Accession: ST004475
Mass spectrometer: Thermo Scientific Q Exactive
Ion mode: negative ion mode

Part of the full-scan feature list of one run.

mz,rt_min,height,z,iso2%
197.898,1.46,2.9e5,-,-
168.832,1.46,2.9e5,-,-
333.091,1.46,1.8e5,-,-
816.531,1.46,1.5e5,-,-
192.049,1.46,1.4e5,-,-
152.884,1.46,1.2e5,-,-
180.860,1.46,8.2e4,-,-
156.018,1.46,7.3e4,-,-
451.038,1.46,7.1e4,-,-
205.049,1.46,6.6e4,-,-
208.935,1.46,6.5e4,-,-
174.861,1.46,6.2e4,-,-
276.978,1.46,5.9e4,-,-
258.921,1.46,5.4e4,-,-
319.056,1.46,4.5e4,-,-
369.068,1.46,4.0e4,-,-
158.847,1.47,2.8e5,-,-
138.890,1.47,1.6e5,-,-
150.887,1.47,1.2e5,-,-
545.068,1.47,1.1e5,-,-
96.960,1.47,9.9e4,-,-
159.905,1.47,6.8e4,-,-
178.859,1.47,6.8e4,-,-
178.978,1.47,5.5e4,-,-
410.801,1.47,4.2e4,-,-
130.996,1.48,2.9e5,-,-
330.919,1.48,1.3e5,-,-
176.981,1.48,1.3e5,-,-
544.074,1.48,5.6e4,-,-
227.997,1.48,5.2e4,-,-
162.773,1.48,5.1e4,-,-
152.047,1.48,4.8e4,-,-
88.040,1.48,3.9e4,-,-
194.956,1.49,1.2e5,-,-
130.957,1.49,1.1e5,-,-
152.937,1.49,6.4e4,-,-
117.976,1.49,5.3e4,-,-
154.881,1.49,4.5e4,-,-
227.023,1.50,1.2e5,-,-
817.535,1.50,7.3e4,-,-
154.934,1.50,4.6e4,-,-
194.906,1.51,7.7e4,-,-
170.911,1.51,7.5e4,-,-
210.931,1.51,5.5e4,-,-
149.061,1.51,5.1e4,-,-
132.954,1.51,4.2e4,-,-
146.867,1.51,1.5e5,-,-
100.934,1.51,3.1e4,-,-
161.082,1.51,3.1e4,-,-
164.072,1.52,3.9e4,-,-
102.028,1.52,3.3e4,-,-
188.035,1.53,1.2e5,-,-
136.893,1.53,1.1e5,-,-
248.973,1.53,8.9e4,-,-
332.916,1.53,5.7e4,-,-
127.874,1.53,4.7e4,-,-
223.849,1.53,3.9e4,-,-
210.983,1.53,3.9e4,-,-
200.951,1.53,3.7e4,-,-
165.056,1.53,3.2e4,-,-
252.941,1.54,2.0e5,-,-
406.167,1.54,1.9e5,-,-
99.009,1.54,1.0e5,-,-
130.944,1.54,4.4e4,-,-
182.046,1.54,4.3e4,-,-
133.051,1.54,3.9e4,-,-
128.933,1.54,3.6e4,-,-
247.898,1.54,2.9e4,-,-
148.864,1.55,5.3e4,-,-
132.993,1.55,5.0e4,-,-
132.886,1.56,7.5e4,-,-
199.061,1.56,3.4e4,-,-
165.041,1.57,3.2e5,-,-
130.889,1.57,2.5e5,-,-
197.958,1.57,1.3e5,-,-
168.914,1.57,1.2e5,-,-
199.954,1.57,5.0e4,-,-
84.951,1.57,4.2e4,-,-
331.919,1.57,3.8e4,-,-
129.893,1.57,3.2e4,-,-
407.171,1.58,3.9e4,-,-
180.030,1.58,3.8e4,-,-
844.563,1.58,3.8e4,-,-
299.201,1.58,2.9e4,-,-
254.939,1.59,8.0e4,-,-
169.017,1.59,7.1e4,-,-
251.945,1.59,5.2e4,-,-
241.073,1.59,3.5e4,-,-
193.108,1.59,2.9e4,-,-
158.090,1.59,2.8e4,-,-
102.020,1.59,2.8e4,-,-
132.946,1.60,5.0e4,-,-
242.961,1.60,3.6e4,-,-
234.931,1.60,3.2e4,-,-
131.890,1.60,3.1e4,-,-
140.072,1.60,3.0e4,-,-
139.015,1.60,2.8e4,-,-
128.892,1.61,2.3e5,-,-
196.073,1.61,3.9e4,-,-
212.970,1.61,3.8e4,-,-
